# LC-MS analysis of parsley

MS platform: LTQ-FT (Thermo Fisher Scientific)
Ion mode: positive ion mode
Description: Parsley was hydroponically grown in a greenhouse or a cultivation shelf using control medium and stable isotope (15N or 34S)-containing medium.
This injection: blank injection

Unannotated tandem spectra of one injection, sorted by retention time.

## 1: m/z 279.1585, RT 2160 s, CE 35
148.9895 35 / 167.0369 4 / 204.2381 20 / 204.9677 100 / 243.2007 3 / 261.0999 7

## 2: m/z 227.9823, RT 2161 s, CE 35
181.9335 2 / 186.9142 100 / 191.1893 4 / 192.2237 2 / 199.9410 3 / 209.1314 12 / 210.1309 13 / 211.0616 4

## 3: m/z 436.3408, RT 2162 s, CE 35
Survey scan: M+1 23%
148.9790 5 / 166.9080 2 / 390.8994 100 / 391.8174 2 / 418.0481 2

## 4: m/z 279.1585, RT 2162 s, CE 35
147.0198 2 / 148.9978 31 / 166.7912 4 / 204.8721 100 / 221.2165 3 / 243.2761 3 / 250.8857 2 / 261.2495 8

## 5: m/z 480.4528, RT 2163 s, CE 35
213.0905 68 / 373.8392 47 / 394.0450 86 / 396.0167 62 / 422.2249 59 / 427.0620 49 / 433.2281 28 / 436.8001 59 / 455.9016 80 / 461.5091 94 / 463.2084 100 / 471.4570 73 / 472.7185 25

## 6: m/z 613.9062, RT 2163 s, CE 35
245.2265 29 / 356.0971 44 / 414.3462 61 / 476.7796 82 / 478.1086 51 / 497.1171 89 / 551.0515 47 / 555.3928 76 / 568.0661 83 / 572.8093 76 / 578.3724 100 / 581.0290 68

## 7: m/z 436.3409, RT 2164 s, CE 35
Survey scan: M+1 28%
148.9575 4 / 390.9817 100

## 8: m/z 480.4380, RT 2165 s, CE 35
283.3416 31 / 320.1865 85 / 340.9127 31 / 406.2429 15 / 413.8190 52 / 416.7000 55 / 433.8593 43 / 435.3864 55 / 438.8481 67 / 449.8507 52 / 462.2595 100

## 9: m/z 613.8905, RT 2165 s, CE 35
337.9617 32 / 351.4122 64 / 357.1258 52 / 358.0240 38 / 494.1484 100 / 567.7361 55 / 597.2240 82 / 605.6967 41

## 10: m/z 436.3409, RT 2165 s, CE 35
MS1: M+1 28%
150.0343 3 / 279.2103 3 / 292.0188 4 / 378.2813 7 / 391.0576 42 / 392.1073 100 / 395.7631 3 / 415.2161 4 / 419.0935 17

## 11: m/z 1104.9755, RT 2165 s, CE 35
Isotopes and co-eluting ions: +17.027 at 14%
423.3991 100 / 1086.5236 89

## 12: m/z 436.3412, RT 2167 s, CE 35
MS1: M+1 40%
149.0203 2 / 280.0561 2 / 356.1691 3 / 379.1000 2 / 391.2046 31 / 392.0649 100 / 418.7387 7 / 419.4045 3 / 420.1107 3

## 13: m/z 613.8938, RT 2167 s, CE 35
259.0878 25 / 357.3430 41 / 474.1608 34 / 513.7360 47 / 523.0977 29 / 537.5090 59 / 567.5419 70 / 569.9731 41 / 588.3616 38 / 595.3177 100 / 596.0588 48 / 596.6766 26

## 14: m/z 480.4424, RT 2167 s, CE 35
255.1888 13 / 309.8220 10 / 329.1761 32 / 350.1037 13 / 373.0527 49 / 375.9451 12 / 379.9735 17 / 382.1404 17 / 391.0473 55 / 393.0590 21 / 433.9446 14 / 435.9245 89 / 439.1707 32 / 459.3530 35 / 461.3702 31 / 462.2786 15 / 463.2064 100

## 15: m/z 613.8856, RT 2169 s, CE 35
355.6901 27 / 372.8087 51 / 564.4964 43 / 567.9910 100 / 595.2704 64

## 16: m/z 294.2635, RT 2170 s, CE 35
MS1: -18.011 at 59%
231.2083 2 / 249.0251 100 / 253.0367 4 / 276.0432 4 / 277.1279 4

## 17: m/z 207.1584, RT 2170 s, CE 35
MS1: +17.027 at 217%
88.9888 24 / 106.9730 3 / 132.9997 56 / 145.0720 29 / 150.9816 100 / 166.0313 3 / 189.2080 10

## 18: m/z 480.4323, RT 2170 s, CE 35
271.0061 20 / 343.7792 14 / 360.3117 19 / 384.0627 19 / 386.0629 19 / 420.7101 46 / 421.3244 22 / 434.3296 34 / 436.7513 23 / 444.0537 67 / 463.0446 100 / 465.1840 38

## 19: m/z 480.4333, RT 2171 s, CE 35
185.1212 20 / 296.9919 13 / 358.9149 35 / 395.9468 14 / 436.8754 36 / 438.8614 100 / 462.7253 71 / 465.1146 13

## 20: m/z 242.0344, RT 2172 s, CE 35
80.8903 5 / 102.0564 3 / 120.9813 6 / 123.1657 9 / 127.0194 3 / 134.9587 9 / 140.9237 3 / 148.9932 2 / 157.0705 5 / 183.0467 3 / 187.1938 3 / 197.9285 3 / 200.1484 10 / 200.9526 100 / 205.1084 10 / 223.2336 25 / 224.0536 34 / 225.0817 9

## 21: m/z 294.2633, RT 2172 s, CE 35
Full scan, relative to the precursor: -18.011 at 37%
173.0033 4 / 249.0758 100 / 252.8505 4 / 275.9297 6

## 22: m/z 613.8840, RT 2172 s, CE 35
356.4265 72 / 468.4338 45 / 479.1119 50 / 527.7543 22 / 550.2990 51 / 565.3677 50 / 570.4097 100 / 572.7794 87 / 579.0757 53 / 595.0656 54 / 595.7615 51 / 597.0925 53

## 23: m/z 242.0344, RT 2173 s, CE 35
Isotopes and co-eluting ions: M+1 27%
81.0617 6 / 108.9990 3 / 133.0936 3 / 135.0487 5 / 150.1789 2 / 157.1618 3 / 181.8800 2 / 183.9997 3 / 185.8673 4 / 186.9920 7 / 198.0582 3 / 199.0048 5 / 200.8969 100 / 205.1200 7 / 214.7759 2 / 223.2032 18 / 224.1197 20 / 224.9155 3

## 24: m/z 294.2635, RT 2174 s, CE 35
173.1577 2 / 248.9943 100 / 252.9005 3 / 276.0773 5

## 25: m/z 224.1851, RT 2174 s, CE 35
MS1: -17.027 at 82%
178.0270 2 / 182.7933 55 / 200.9307 3 / 206.9886 100 / 208.1405 11

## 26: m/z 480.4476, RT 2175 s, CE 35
231.2061 27 / 266.0773 47 / 385.0023 24 / 429.2041 54 / 433.9020 16 / 445.3982 32 / 462.2216 53 / 463.0869 100 / 464.1280 46 / 470.4445 16 / 471.2922 84

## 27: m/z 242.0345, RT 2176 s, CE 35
81.0967 4 / 82.9834 3 / 95.1152 5 / 104.9505 3 / 109.0074 3 / 111.9381 2 / 135.0775 5 / 157.8549 3 / 164.1224 4 / 184.9995 7 / 196.0488 8 / 198.2392 6 / 199.0730 3 / 200.8605 100 / 205.1102 9 / 205.8331 3 / 214.0589 3 / 218.7437 7 / 223.2358 24 / 224.1922 23 / 224.8874 2

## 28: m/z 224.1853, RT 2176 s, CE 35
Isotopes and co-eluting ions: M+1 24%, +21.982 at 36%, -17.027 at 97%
177.9785 5 / 182.0000 3 / 182.9391 78 / 200.8291 3 / 207.0456 100 / 208.0470 13

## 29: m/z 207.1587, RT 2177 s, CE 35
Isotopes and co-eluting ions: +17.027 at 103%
88.9644 29 / 119.0036 2 / 133.0540 50 / 145.0632 35 / 150.9509 100 / 165.8704 3 / 189.0939 10

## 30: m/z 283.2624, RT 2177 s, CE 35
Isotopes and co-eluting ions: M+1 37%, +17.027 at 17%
80.9903 6 / 94.8690 20 / 96.9205 8 / 109.0051 11 / 121.1293 11 / 123.0146 3 / 135.0674 18 / 137.0614 4 / 143.0018 4 / 149.0824 16 / 151.1634 6 / 163.1367 11 / 165.0540 6 / 177.0346 6 / 191.1357 5 / 195.1172 6 / 213.0761 5 / 237.1529 4 / 241.2810 12 / 242.0579 6 / 247.2252 49 / 265.2607 100
